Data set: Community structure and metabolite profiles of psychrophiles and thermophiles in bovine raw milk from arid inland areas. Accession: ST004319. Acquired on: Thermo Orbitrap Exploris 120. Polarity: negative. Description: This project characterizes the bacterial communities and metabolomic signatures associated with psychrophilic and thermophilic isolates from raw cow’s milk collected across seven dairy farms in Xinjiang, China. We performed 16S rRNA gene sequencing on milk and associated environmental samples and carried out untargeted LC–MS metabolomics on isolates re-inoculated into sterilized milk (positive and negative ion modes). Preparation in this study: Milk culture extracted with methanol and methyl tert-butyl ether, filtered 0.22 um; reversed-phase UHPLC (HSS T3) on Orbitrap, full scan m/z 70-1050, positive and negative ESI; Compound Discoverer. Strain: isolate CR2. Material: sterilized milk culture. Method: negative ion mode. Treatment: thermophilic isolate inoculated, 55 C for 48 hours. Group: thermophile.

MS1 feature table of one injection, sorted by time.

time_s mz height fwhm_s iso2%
294 327.164 2.5e4 7 -
294 118.933 2.4e4 51 -
294 241.145 2.4e4 4 -
294 417.323 1.9e4 3 -
294 405.286 1.8e4 2 -
294 313.239 2.6e5 4 -
294 643.078 2.1e5 3 12
294 588.138 1.8e5 3 6
294 561.119 1.4e5 3 34
294 177.056 6.4e4 3 -
294 571.147 5.9e4 2 -
294 523.146 2.1e4 2 -
295 249.150 3.7e4 3 -
295 855.216 2.9e4 2 -
295 575.158 1.7e4 2 -
295 474.968 1.2e5 2 -
295 202.051 1.1e5 2 -
295 301.072 5.4e4 2 -
295 722.138 4.0e4 2 -
295 331.250 2.5e4 2 -
295 699.195 2.3e4 3 -
295 331.105 2.3e4 2 -
295 392.063 2.2e5 3 -
295 447.003 1.6e5 3 -
295 695.119 1.3e5 2 38
295 715.135 9.2e4 2 -
295 659.143 8.1e4 2 -
295 267.031 7.6e4 2 -
295 503.121 6.8e4 2 -
295 314.043 3.5e4 2 -
295 659.357 3.2e4 3 -
295 651.123 2.9e4 4 -
295 239.166 2.7e4 2 -
295 365.044 2.6e4 2 -
296 213.096 6.2e4 2 -
296 152.036 6.0e4 2 -
296 819.237 3.8e4 3 -
296 420.182 2.3e4 2 -
296 377.196 2.1e4 4 -
296 409.133 1.2e5 3 -
